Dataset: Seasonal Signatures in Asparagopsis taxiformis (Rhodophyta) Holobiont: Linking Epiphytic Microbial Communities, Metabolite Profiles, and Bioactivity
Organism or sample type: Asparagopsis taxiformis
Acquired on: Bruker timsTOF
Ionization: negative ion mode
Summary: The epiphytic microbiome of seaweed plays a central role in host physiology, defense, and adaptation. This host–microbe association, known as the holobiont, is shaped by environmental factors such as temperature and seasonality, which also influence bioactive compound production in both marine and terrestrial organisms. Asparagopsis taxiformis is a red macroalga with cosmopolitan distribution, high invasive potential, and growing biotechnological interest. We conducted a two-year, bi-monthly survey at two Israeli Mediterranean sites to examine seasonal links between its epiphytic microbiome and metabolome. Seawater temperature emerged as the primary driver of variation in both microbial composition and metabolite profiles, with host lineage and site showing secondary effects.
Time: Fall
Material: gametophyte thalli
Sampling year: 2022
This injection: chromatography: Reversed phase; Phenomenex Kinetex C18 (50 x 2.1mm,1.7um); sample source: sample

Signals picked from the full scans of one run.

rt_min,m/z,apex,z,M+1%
10.13,127.1943,1.2e3,-,-
10.16,653.5366,3.9e3,1,35
10.16,665.5371,3.4e3,1,55
10.16,732.2946,3.3e3,-,-
10.16,864.5232,2.8e3,-,-
10.16,833.3283,2.7e3,-,-
10.16,722.4235,2.6e3,-,-
10.16,810.9147,2.5e3,-,-
10.16,804.5017,2.3e3,-,-
10.16,625.5054,2.2e3,-,-
10.16,812.9125,2.0e3,-,-
10.16,475.3454,1.9e3,-,-
10.16,898.5635,1.9e3,-,-
10.16,838.5424,1.8e3,-,-
10.16,717.5728,1.7e3,-,-
10.16,850.5062,1.6e3,-,-
10.16,702.9787,1.6e3,-,-
10.16,774.6369,1.5e3,-,-
10.16,583.8828,1.5e3,-,-
10.16,605.4788,1.5e3,-,-
10.16,763.5766,1.5e3,-,-
10.16,645.5143,1.5e3,-,-
10.16,740.6417,1.5e3,-,-
10.16,1176.7801,1.4e3,-,-
10.19,403.3251,3.5e3,-,-
10.19,654.2842,3.2e3,-,-
10.19,714.3040,1.4e3,-,-
10.19,569.2839,1.3e3,-,-
10.22,626.2718,3.8e3,-,-
10.22,456.2731,3.5e3,-,-
10.22,710.2658,3.2e3,-,-
10.22,648.2498,2.1e3,-,-
10.22,345.2830,1.5e3,-,-
10.22,703.0357,1.4e3,-,-
10.22,708.4072,1.4e3,-,-
10.22,591.3383,1.2e3,-,-
10.26,616.2857,3.4e3,-,-
10.26,451.3431,2.8e3,-,-
10.26,442.2658,1.7e3,-,-
10.28,653.2489,2.4e3,-,-
10.28,429.2139,2.2e3,-,-
10.28,523.3392,1.7e3,-,-
10.31,680.9673,2.1e3,-,-
10.31,515.0991,1.5e3,-,-
10.34,497.3276,4.4e3,-,-
10.34,697.4072,3.8e3,-,-
10.34,214.8352,2.9e3,-,-
10.34,684.2944,2.4e3,-,-
10.34,607.4580,2.3e3,-,-
10.36,621.4813,2.7e3,-,-
10.36,367.3588,2.0e3,-,-
10.36,223.0285,1.9e3,-,-
10.36,476.3404,1.7e3,-,-
10.36,874.5199,1.2e3,-,-
10.39,365.2656,4.0e3,-,-
10.39,752.9134,1.7e3,-,-
10.39,129.0558,1.3e3,-,-
10.42,751.5381,1.8e3,-,-
10.42,836.8918,1.5e3,-,-
10.46,555.2678,3.1e3,-,-
10.46,834.8934,2.0e3,-,-
10.46,798.9166,1.7e3,-,-
10.46,469.2295,1.4e3,-,-
10.46,253.0938,1.3e3,-,-
10.49,169.0875,2.1e3,-,-
10.49,212.0756,1.3e3,-,-
10.49,352.2055,1.2e3,-,-
10.52,927.4707,2.2e3,-,-
10.52,461.3609,1.4e3,-,-
10.55,804.8648,3.9e3,-,-
10.55,802.8655,3.8e3,-,-
10.55,465.3584,3.5e3,-,-
10.55,551.0570,2.2e3,-,-
10.55,842.8400,2.2e3,-,-
10.55,549.0602,2.2e3,-,-
10.55,953.4176,1.9e3,-,-
10.55,475.3461,1.9e3,-,-
10.55,536.2952,1.7e3,-,-
10.55,345.0155,1.6e3,-,-
10.55,367.2623,1.5e3,-,-
10.55,955.4164,1.5e3,-,-
10.55,556.2692,1.5e3,-,-
10.55,477.2796,1.4e3,-,-
10.58,622.3125,4.3e3,-,-
10.58,616.2859,3.3e3,-,-
10.58,498.2976,3.0e3,-,-
10.58,745.5107,2.1e3,-,-
10.58,421.1492,1.8e3,-,-
10.58,669.4103,1.7e3,-,-
10.58,570.5100,1.4e3,-,-
10.61,755.5674,4.5e3,1,44
10.61,569.3293,3.5e3,1,58
10.61,719.5508,3.4e3,-,-
10.61,727.4175,3.4e3,-,-
10.61,977.4618,3.0e3,1,52
10.61,873.5026,2.9e3,-,-
10.61,874.5094,2.6e3,-,-
10.61,746.3466,2.4e3,-,-
10.61,963.4462,2.1e3,-,-
10.61,647.3062,1.8e3,-,-
10.61,703.3089,1.2e3,-,-
10.64,710.2654,3.5e3,-,-
10.64,419.1519,3.3e3,-,-
10.64,689.4408,3.0e3,-,-
10.64,706.5877,2.7e3,-,-
10.64,823.6457,2.4e3,-,-
10.64,682.5505,2.4e3,-,-
10.64,719.1111,1.9e3,-,-
10.64,719.0743,1.7e3,-,-
10.64,718.7248,1.6e3,-,-
10.64,719.6748,1.6e3,-,-
10.64,230.8312,1.6e3,-,-
10.64,121.0296,1.5e3,-,-
10.64,555.3106,1.5e3,-,-
10.64,523.3388,1.3e3,-,-
10.68,638.2872,3.8e3,-,-
10.68,719.6012,2.8e3,-,-
10.68,365.2851,2.8e3,-,-
10.68,822.6495,2.8e3,-,-
10.68,515.2820,2.8e3,-,-
10.68,707.5797,1.8e3,-,-
10.68,714.6246,1.7e3,-,-
10.68,1046.5189,1.7e3,-,-
10.68,718.8978,1.7e3,-,-
10.68,719.8146,1.7e3,-,-
10.68,719.7904,1.6e3,-,-
10.68,732.3316,1.6e3,-,-
10.68,719.8445,1.6e3,-,-
10.68,864.5201,1.6e3,-,-
10.68,718.9227,1.5e3,-,-
10.68,421.2819,1.5e3,-,-
10.68,171.1029,1.5e3,-,-
10.68,103.0039,1.2e3,-,-
10.71,654.6053,3.5e3,1,46
10.71,719.5941,2.8e3,-,-
10.71,762.5787,2.8e3,-,-
10.71,692.2874,1.8e3,-,-
10.71,478.2917,1.8e3,-,-
10.71,743.5321,1.8e3,-,-
10.71,549.4224,1.7e3,-,-
10.71,765.5566,1.7e3,-,-
10.74,198.8977,2.8e3,-,-
10.74,531.3727,2.6e3,-,-
10.74,276.8751,2.0e3,-,-
10.74,669.6048,2.0e3,-,-
10.74,742.6489,1.4e3,-,-
10.77,713.4339,2.7e3,-,-
10.77,695.4740,1.9e3,-,-
10.77,700.6104,1.7e3,-,-
10.77,497.3250,1.7e3,-,-
10.77,755.4270,1.5e3,-,-
10.80,698.3083,2.2e3,-,-
10.83,1173.7613,3.6e3,1,82
10.83,1211.7542,3.4e3,1,83
10.83,723.4986,3.4e3,-,-
10.83,232.9254,3.1e3,-,-
10.83,372.3049,2.7e3,-,-
10.83,692.5792,1.8e3,-,-
10.83,239.0941,1.8e3,-,-
10.83,308.1976,1.4e3,-,-
10.86,599.2969,2.2e3,-,-
10.86,779.5173,1.4e3,-,-
10.89,365.2188,2.8e3,-,-
10.89,695.3926,2.2e3,-,-
10.89,597.3128,1.7e3,-,-
10.89,419.3020,1.6e3,-,-
10.89,671.2977,1.4e3,-,-
10.92,761.5762,4.4e3,-,-
10.92,141.0171,4.4e3,-,-
10.92,821.6461,4.2e3,-,-
10.92,359.0152,3.9e3,-,-
10.92,299.0452,3.9e3,-,-
10.92,154.9473,3.9e3,-,-
10.92,527.4475,3.7e3,-,-
10.92,452.2948,3.7e3,-,-
10.92,357.3198,3.3e3,-,-
10.92,845.6375,3.0e3,-,-
10.92,228.8332,3.0e3,-,-
10.92,443.1419,2.9e3,-,-
10.92,613.3295,2.8e3,-,-
10.92,170.8452,2.8e3,-,-
10.92,237.0987,2.5e3,-,-
10.92,343.2679,2.2e3,-,-
10.92,763.5773,2.2e3,-,-
10.92,174.0773,2.0e3,-,-
10.92,749.5432,1.9e3,-,-
10.92,487.2694,1.8e3,-,-
10.92,703.3647,1.7e3,-,-
10.92,691.5212,1.5e3,-,-
10.92,487.4012,1.5e3,-,-
10.92,359.2633,1.5e3,-,-
10.92,724.4996,1.5e3,-,-
10.92,171.1394,1.4e3,-,-
10.92,236.1061,1.2e3,-,-
10.92,532.3749,1.2e3,-,-
10.92,670.6064,1.2e3,-,-
10.95,182.9889,4.5e3,-,-
10.95,172.8433,4.1e3,-,-
10.95,612.3318,4.0e3,-,-
10.95,539.3269,3.9e3,1,44
